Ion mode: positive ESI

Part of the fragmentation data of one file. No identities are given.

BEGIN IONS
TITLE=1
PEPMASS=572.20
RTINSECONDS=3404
572.200 999
END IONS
